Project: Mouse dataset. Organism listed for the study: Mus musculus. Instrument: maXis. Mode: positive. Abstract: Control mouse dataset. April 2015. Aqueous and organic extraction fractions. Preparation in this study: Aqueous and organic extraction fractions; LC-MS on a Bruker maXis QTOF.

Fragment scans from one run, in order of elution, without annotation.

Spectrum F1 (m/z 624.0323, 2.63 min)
331.953 26
393.968 43
415.971 26
455.985 29
475.994 36
477.988 54
540.004 138
541.007 23
558.017 55
622.028 999

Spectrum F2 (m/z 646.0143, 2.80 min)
243.014 125
269.003 121
286.979 140
316.990 119
394.938 119
397.930 125
411.942 121
421.408 129
444.774 115
496.855 132
507.886 117
515.047 117
616.102 130
644.012 999

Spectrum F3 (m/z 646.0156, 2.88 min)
246.304 91
316.845 97
343.399 92
358.947 92
412.443 97
430.212 103
437.996 111
447.060 91
464.003 108
492.885 116
495.844 114
501.444 103
644.011 999
646.012 130

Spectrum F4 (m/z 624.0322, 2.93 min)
393.969 26
413.976 35
415.973 21
455.986 33
475.993 37
477.988 54
540.004 123
558.015 48
622.029 999
624.030 29

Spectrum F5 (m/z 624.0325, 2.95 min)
393.970 37
415.972 23
455.987 35
475.992 48
477.988 51
540.005 129
558.015 52
622.028 999
624.033 27

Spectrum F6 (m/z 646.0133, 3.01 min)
332.965 119
337.839 109
370.862 107
375.421 128
406.066 109
429.416 107
429.825 105
433.517 138
437.026 105
470.456 115
543.636 109
545.201 109
561.978 119
644.010 999

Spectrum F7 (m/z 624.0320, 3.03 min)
393.970 30
413.974 22
415.969 31
455.987 33
475.993 33
477.989 43
540.005 152
541.006 21
558.015 39
622.029 999
624.035 20

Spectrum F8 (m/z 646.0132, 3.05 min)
229.959 104
272.987 119
298.000 115
313.989 104
334.882 97
341.220 110
408.001 99
438.521 99
463.391 119
482.472 96
543.000 102
567.427 97
622.044 133
644.005 999

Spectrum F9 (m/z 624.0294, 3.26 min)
393.971 24
415.970 21
455.986 30
475.995 25
477.988 56
540.005 104
541.008 23
558.017 47
622.029 999
624.031 22

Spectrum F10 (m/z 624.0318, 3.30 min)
393.970 28
413.976 25
415.972 20
455.986 37
475.994 26
477.988 51
540.004 159
558.016 40
622.029 999
624.032 26

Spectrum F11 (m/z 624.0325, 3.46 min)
393.970 37
413.976 22
455.987 32
475.992 30
477.988 50
540.005 143
558.014 43
622.029 999
624.032 27

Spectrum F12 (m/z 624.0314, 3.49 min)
393.969 25
413.977 20
415.970 32
455.983 25
475.992 30
477.987 83
540.005 140
541.008 24
558.014 43
622.028 999
624.032 37

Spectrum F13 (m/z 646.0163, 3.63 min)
291.002 110
303.377 107
370.352 128
393.930 100
411.926 139
416.917 105
446.198 107
448.909 114
483.474 102
538.867 110
562.224 123
565.475 109
622.008 144
644.010 999

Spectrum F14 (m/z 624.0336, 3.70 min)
393.971 32
413.978 28
415.974 20
455.986 31
475.993 32
477.990 57
540.005 131
541.006 28
558.014 38
622.029 999
624.029 22

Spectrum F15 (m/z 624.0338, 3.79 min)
331.954 21
393.970 25
413.975 21
415.971 27
455.987 29
475.991 40
477.989 59
540.004 141
541.004 22
558.017 54
622.029 999
624.034 23

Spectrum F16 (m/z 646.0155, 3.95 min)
383.895 142
397.946 128
413.920 128
419.890 126
444.421 148
449.432 148
453.700 138
456.000 134
465.922 128
492.164 132
540.846 130
609.957 132
622.021 268
644.009 999

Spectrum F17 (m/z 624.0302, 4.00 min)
351.961 20
393.970 29
413.979 26
455.983 28
475.990 39
477.989 64
540.006 134
558.016 41
622.028 999
624.031 31

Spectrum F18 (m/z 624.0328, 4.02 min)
393.968 39
413.975 28
455.985 32
475.995 32
477.988 47
540.005 142
541.008 28
558.013 40
622.029 999
624.034 25

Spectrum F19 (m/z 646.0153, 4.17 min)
258.000 142
264.955 140
329.109 140
402.920 119
426.370 119
426.937 154
430.799 135
455.520 117
456.953 121
463.939 119
483.907 131
587.036 129
622.048 154
644.014 999

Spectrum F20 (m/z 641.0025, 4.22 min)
115.034 575
175.027 548
202.994 681
314.945 575
334.929 610
371.939 539
373.984 530
459.031 566
466.811 548
467.857 557
483.675 566
562.021 628
564.562 645
602.037 999

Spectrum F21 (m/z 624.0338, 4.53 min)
393.969 49
415.973 28
455.985 26
475.995 30
477.991 63
540.005 136
558.017 53
622.029 999

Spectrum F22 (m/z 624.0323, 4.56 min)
393.969 32
415.970 34
455.987 31
475.994 30
477.988 53
540.004 144
541.008 23
558.016 62
622.029 999
624.033 36

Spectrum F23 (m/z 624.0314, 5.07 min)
331.954 23
393.969 29
413.977 24
415.971 28
455.984 24
475.994 30
477.989 40
540.006 117
541.005 25
558.017 48
622.028 999
624.032 30

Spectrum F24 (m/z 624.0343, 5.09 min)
455.987 31
475.992 28
477.989 61
540.006 121
558.015 45
622.029 999
624.031 37

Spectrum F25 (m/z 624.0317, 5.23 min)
331.953 25
393.971 32
413.975 21
455.987 22
475.995 33
477.989 61
540.006 127
558.017 58
622.028 999
624.032 33

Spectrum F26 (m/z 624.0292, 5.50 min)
291.936 21
331.951 22
393.972 37
413.975 29
415.973 33
455.984 43
475.994 41
477.989 58
540.006 153
541.010 23
558.016 47
622.029 999
624.035 23

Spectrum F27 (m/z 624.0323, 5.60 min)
331.955 21
351.961 21
393.968 25
413.973 24
415.973 23
455.985 28
475.991 28
477.990 63
540.005 132
558.017 40
622.029 999
624.032 42

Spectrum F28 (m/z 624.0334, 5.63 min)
331.955 22
393.969 37
413.979 30
415.973 27
455.987 34
475.994 34
477.988 69
540.006 126
541.006 21
558.013 47
622.028 999
624.030 33

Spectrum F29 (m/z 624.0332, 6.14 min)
393.970 27
413.975 29
415.973 32
455.984 28
475.993 42
477.988 54
540.005 135
541.010 32
558.016 54
622.029 999
624.031 34

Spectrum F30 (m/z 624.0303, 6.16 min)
393.971 35
413.976 26
455.989 43
475.995 35
477.988 54
540.004 127
541.007 24
558.016 31
622.029 999
624.034 24

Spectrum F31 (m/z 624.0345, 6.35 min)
351.958 20
393.968 28
413.977 25
415.971 23
455.988 27
475.994 33
477.988 50
540.006 117
558.016 36
622.028 999
624.031 38

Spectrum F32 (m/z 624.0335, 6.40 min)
393.970 33
415.974 21
455.988 23
475.993 31
477.988 45
540.006 125
558.016 36
622.029 999
624.033 30

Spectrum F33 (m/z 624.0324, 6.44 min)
351.962 21
393.969 27
413.978 20
455.985 28
475.992 34
477.990 39
540.006 135
558.018 32
622.029 999
624.033 41

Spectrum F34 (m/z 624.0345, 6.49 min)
393.970 32
413.976 20
415.971 22
455.985 28
475.991 30
477.989 44
540.004 125
558.015 38
622.029 999
624.031 25

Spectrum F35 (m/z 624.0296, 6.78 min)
351.956 22
393.970 46
413.977 28
455.985 24
475.994 30
477.988 48
540.003 129
541.006 21
558.018 51
622.029 999
624.032 29

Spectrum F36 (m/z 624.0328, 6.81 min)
331.955 22
393.972 38
413.975 22
455.990 32
475.993 32
477.988 58
540.006 163
541.007 30
558.018 50
622.029 999
624.030 24

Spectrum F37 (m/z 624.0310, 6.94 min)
393.972 28
413.979 25
415.969 29
455.987 28
475.994 29
477.988 46
540.005 119
558.015 39
622.029 999
624.034 34

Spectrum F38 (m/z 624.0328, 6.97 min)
331.953 21
393.969 24
455.986 28
475.991 30
477.990 46
540.005 126
558.015 37
622.029 999
624.032 26

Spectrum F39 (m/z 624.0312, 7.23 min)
331.951 28
393.971 36
413.976 22
475.992 33
477.988 55
540.009 129
541.008 21
558.018 64
622.029 999
624.030 26

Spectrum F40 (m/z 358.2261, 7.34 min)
172.997 69
185.955 65
192.970 69
202.948 93
252.001 63
257.000 75
268.885 78
280.977 62
314.950 69
315.181 70
335.903 62
342.188 107
343.201 107
358.227 999

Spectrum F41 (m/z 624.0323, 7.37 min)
331.952 21
393.970 45
413.975 23
455.990 33
475.994 39
477.988 74
540.004 156
558.015 40
622.029 999
624.035 27

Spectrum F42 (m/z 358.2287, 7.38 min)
187.221 84
188.914 87
209.903 87
215.932 88
218.916 83
221.042 83
256.924 96
292.968 93
294.923 98
315.112 98
342.208 134
343.193 144
356.351 115
358.226 999

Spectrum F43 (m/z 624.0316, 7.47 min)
393.973 25
413.973 27
415.971 23
455.989 27
475.993 39
477.989 55
540.005 166
558.014 41
622.029 999
624.033 28

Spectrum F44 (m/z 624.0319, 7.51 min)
393.972 45
455.988 28
475.992 23
477.988 53
540.006 167
558.016 40
622.029 999
624.033 33

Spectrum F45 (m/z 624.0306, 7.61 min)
393.970 28
413.974 24
415.970 32
455.990 23
475.993 31
477.991 53
540.006 115
541.013 22
558.019 53
622.029 999
624.035 33

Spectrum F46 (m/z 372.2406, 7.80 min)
171.989 70
212.036 125
229.936 69
231.998 64
246.974 63
248.995 68
268.259 127
291.968 67
301.001 64
309.973 63
312.936 96
356.210 105
357.214 86
372.243 999

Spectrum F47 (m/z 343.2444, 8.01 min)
156.972 44
180.929 49
185.945 49
187.224 43
188.222 48
202.214 44
216.927 43
239.962 50
249.982 51
264.965 44
268.081 44
279.767 45
280.880 46
343.244 999

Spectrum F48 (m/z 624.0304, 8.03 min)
393.967 34
413.977 32
455.986 32
475.992 30
477.990 69
540.006 119
541.010 22
558.016 43
622.029 999
624.030 32

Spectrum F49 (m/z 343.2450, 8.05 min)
131.005 84
139.887 55
145.027 56
186.219 150
199.921 63
207.090 55
207.932 62
215.961 53
218.953 55
225.960 55
231.958 53
232.004 55
314.205 52
343.245 999

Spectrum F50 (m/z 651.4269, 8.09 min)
120.083 11
235.906 11
272.971 11
286.053 11
288.955 12
357.885 11
446.412 12
451.460 12
468.542 11
481.201 10
482.079 10
486.819 12
546.941 11
651.426 999

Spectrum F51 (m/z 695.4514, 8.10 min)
225.015 17
240.894 17
313.010 20
335.145 18
335.177 18
483.006 18
506.954 24
507.403 18
560.932 18
585.056 19
622.028 23
641.483 20
668.585 18
695.453 999

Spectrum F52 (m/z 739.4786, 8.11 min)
101.072 53
110.069 43
119.987 36
129.100 48
159.088 44
311.993 32
496.359 31
568.366 34
569.952 34
573.812 34
637.885 38
642.497 33
644.008 84
739.478 999

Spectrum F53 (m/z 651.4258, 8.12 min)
309.033 21
316.838 20
337.919 21
344.821 22
354.966 23
471.333 23
479.906 25
497.366 21
510.550 23
513.207 21
532.988 24
580.774 21
629.393 25
651.428 999

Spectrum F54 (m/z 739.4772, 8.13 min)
130.063 47
250.149 37
457.264 35
473.267 45
490.193 34
496.528 34
582.891 34
622.020 54
623.361 41
632.622 35
644.004 42
645.050 49
660.474 34
739.479 999

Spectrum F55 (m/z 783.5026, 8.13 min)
120.081 154
131.002 126
283.146 102
385.136 102
404.107 102
422.185 102
435.704 104
501.823 98
519.153 114
577.226 98
628.784 102
649.817 98
651.777 98
783.507 999

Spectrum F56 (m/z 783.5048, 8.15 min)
120.079 103
129.100 173
155.159 100
159.086 141
201.124 123
217.129 103
227.110 106
324.149 120
494.379 101
561.536 109
600.996 109
648.808 122
709.069 101
783.505 999

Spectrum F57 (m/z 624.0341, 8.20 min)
331.951 20
393.969 46
455.990 29
475.994 25
477.992 41
540.006 144
558.019 51
622.029 999
624.030 33

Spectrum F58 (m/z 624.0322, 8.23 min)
393.971 27
455.991 21
475.991 25
477.988 40
540.005 123
558.015 40
622.029 999
624.031 36

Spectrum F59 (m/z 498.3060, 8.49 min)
152.056 73
184.076 64
278.111 71
287.962 78
289.971 79
298.891 67
329.695 69
330.943 71
345.920 65
349.334 70
358.929 68
438.855 65
495.796 115
498.309 999

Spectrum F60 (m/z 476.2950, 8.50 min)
133.088 131
202.940 126
289.163 141
290.324 122
332.959 130
337.280 161
349.948 131
357.878 159
380.867 128
416.224 135
451.287 133
473.279 200
473.783 205
476.292 999

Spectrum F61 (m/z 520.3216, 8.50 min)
184.073 67
314.914 69
317.891 57
333.987 58
392.925 54
394.393 56
396.899 55
401.017 60
409.398 61
418.244 58
434.061 53
436.361 52
441.431 61
520.319 999

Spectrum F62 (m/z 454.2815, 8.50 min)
111.039 182
221.006 162
258.989 182
261.072 187
279.870 160
279.930 155
302.221 182
308.327 160
316.907 177
337.923 157
341.235 167
447.317 169
451.269 405
454.279 999

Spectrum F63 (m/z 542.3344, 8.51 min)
264.958 72
290.982 66
295.193 79
303.059 67
385.886 67
391.182 69
434.044 69
442.465 68
493.031 69
498.321 73
518.324 81
539.832 98
540.833 66
542.329 999

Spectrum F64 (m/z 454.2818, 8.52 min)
102.067 67
218.097 67
233.921 68
243.974 62
257.010 69
305.346 65
313.915 62
349.866 71
365.155 70
378.416 64
380.882 65
451.775 113
452.280 66
454.280 999

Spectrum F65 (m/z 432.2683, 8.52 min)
111.039 93
149.024 93
177.122 104
188.916 164
196.082 100
207.053 97
211.999 103
289.047 94
316.810 100
370.031 129
429.769 142
430.251 174
430.280 102
432.271 999

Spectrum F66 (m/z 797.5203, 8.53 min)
110.068 34
119.048 25
120.080 26
136.073 22
355.232 20
409.696 21
483.746 19
499.272 20
523.352 19
599.290 20
677.689 19
697.404 20
712.428 19
797.522 999

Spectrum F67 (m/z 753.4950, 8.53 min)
181.072 10
222.099 10
374.890 11
445.232 10
463.726 10
510.173 10
536.311 10
538.900 10
622.055 10
656.669 12
659.585 11
683.785 10
695.230 10
753.496 999

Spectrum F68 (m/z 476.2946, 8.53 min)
111.039 81
133.089 89
177.114 84
186.945 80
223.070 94
321.885 86
333.198 89
357.927 83
363.419 80
451.754 85
473.287 123
473.792 118
474.571 81
476.294 999

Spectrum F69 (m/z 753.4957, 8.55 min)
110.070 11
122.920 10
133.084 16
199.187 13
214.915 11
301.056 11
394.231 12
438.709 10
440.357 15
448.737 11
503.957 11
649.833 11
717.375 10
753.497 999

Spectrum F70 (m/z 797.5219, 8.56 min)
110.070 31
132.078 38
133.063 35
136.075 35
211.110 32
466.761 33
505.254 34
540.016 33
610.828 34
665.697 37
667.860 33
680.536 33
792.660 40
797.520 999

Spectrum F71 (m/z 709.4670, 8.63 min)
129.100 25
440.988 27
448.067 26
490.242 28
498.237 25
499.290 25
556.872 25
595.340 25
606.831 30
622.032 25
644.006 30
696.863 25
705.988 37
709.470 999

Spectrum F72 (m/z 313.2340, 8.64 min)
135.071 99
158.920 101
176.968 122
195.002 106
203.955 132
211.110 104
213.023 109
246.964 101
260.898 108
268.306 202
269.944 104
282.272 115
305.865 120
313.235 999

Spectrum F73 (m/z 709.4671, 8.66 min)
280.910 36
375.692 47
378.265 37
381.878 39
416.313 39
445.908 40
446.202 44
506.314 36
528.363 43
538.009 36
557.920 49
563.977 36
622.030 47
709.468 999

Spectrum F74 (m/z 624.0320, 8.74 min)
289.944 24
331.952 21
393.971 30
455.987 21
475.994 26
477.990 50
540.005 112
541.007 24
558.020 50
621.415 20
622.029 999

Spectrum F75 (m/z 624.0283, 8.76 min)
393.972 33
413.972 23
415.972 25
455.987 32
475.993 39
477.989 57
540.006 153
541.009 24
558.017 62
621.410 23
622.029 999
622.421 22
624.037 34

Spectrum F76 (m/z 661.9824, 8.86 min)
178.904 852
346.305 694
366.311 673
386.790 673
392.439 673
420.412 810
442.427 810
476.663 852
484.311 694
517.490 694
551.259 715
569.871 904
659.908 999
660.401 799

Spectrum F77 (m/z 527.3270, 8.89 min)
102.063 69
152.056 64
264.987 69
284.890 64
289.165 66
349.877 76
372.416 77
381.881 65
390.855 71
411.822 66
423.396 72
428.275 68
525.312 102
527.327 999

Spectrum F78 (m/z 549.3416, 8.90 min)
133.082 113
201.938 86
282.938 91
289.169 99
289.958 91
331.008 94
357.968 101
382.917 112
430.089 91
479.997 103
509.948 94
528.120 91
547.382 273
549.340 999

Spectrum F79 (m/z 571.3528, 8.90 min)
166.095 135
177.116 159
178.928 128
229.962 122
260.934 115
303.984 122
308.977 117
354.935 117
360.904 195
387.408 137
413.358 133
418.276 137
475.183 119
571.350 999

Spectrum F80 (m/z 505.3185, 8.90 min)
103.075 72
146.094 57
164.100 60
286.906 68
354.358 63
359.970 59
367.946 58
391.422 78
435.210 76
449.534 60
502.297 58
502.801 85
503.355 172
505.315 999

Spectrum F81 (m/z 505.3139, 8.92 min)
98.992 54
133.085 93
177.110 70
237.977 54
290.100 56
290.972 57
334.919 57
344.932 59
348.917 55
421.821 52
502.309 90
502.805 119
503.352 298
505.314 999

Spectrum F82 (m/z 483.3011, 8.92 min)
111.072 67
133.088 59
170.087 57
196.087 74
233.070 73
251.019 59
376.197 58
382.220 59
384.843 58
409.825 66
446.505 65
480.295 266
480.794 158
483.302 999

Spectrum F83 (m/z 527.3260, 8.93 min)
133.088 70
166.085 123
300.317 88
308.383 60
331.964 93
350.227 61
351.424 63
372.854 65
390.859 63
394.211 71
405.874 65
409.044 69
416.987 80
527.328 999

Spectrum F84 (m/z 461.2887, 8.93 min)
133.077 61
142.885 57
203.917 59
206.925 75
227.098 66
281.951 65
339.927 69
357.051 70
360.359 59
365.976 75
436.769 109
458.787 107
459.330 91
461.289 999

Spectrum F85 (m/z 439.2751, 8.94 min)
134.087 89
139.050 86
155.100 82
167.004 76
233.915 79
300.913 76
306.188 79
321.039 77
331.990 77
411.228 77
436.267 86
436.770 128
437.293 153
439.274 999

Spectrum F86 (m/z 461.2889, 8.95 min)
111.037 73
131.005 110
133.079 81
189.091 75
248.898 77
277.090 84
277.922 75
299.339 72
357.392 73
384.421 75
384.800 86
458.280 273
459.327 271
461.288 999

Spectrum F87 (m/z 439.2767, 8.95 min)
145.025 71
206.972 81
219.992 70
259.080 67
268.879 65
276.997 98
321.102 64
329.886 67
350.197 70
380.343 64
414.747 105
436.761 77
437.275 150
439.276 999

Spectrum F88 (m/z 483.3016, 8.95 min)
233.075 71
247.002 71
296.193 74
316.973 70
320.195 80
326.918 70
384.874 72
390.899 75
455.402 72
458.269 73
466.283 100
480.294 119
480.798 78
483.301 999

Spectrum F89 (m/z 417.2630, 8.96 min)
133.083 154
179.951 108
218.095 111
231.940 127
233.068 119
261.127 116
289.920 116
294.893 120
296.871 108
301.833 111
414.760 311
415.304 516
415.757 122
417.266 999

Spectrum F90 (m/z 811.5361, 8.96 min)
197.167 23
273.152 18
434.907 19
470.323 18
560.961 21
589.353 18
590.088 19
629.463 19
664.849 19
674.336 18
705.590 22
709.911 18
785.922 18
811.535 999

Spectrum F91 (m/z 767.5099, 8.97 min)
253.142 9
331.167 8
508.058 8
533.318 8
537.713 8
554.311 8
570.423 8
606.542 8
616.948 8
627.811 8
728.087 8
733.650 9
739.408 8
767.510 999
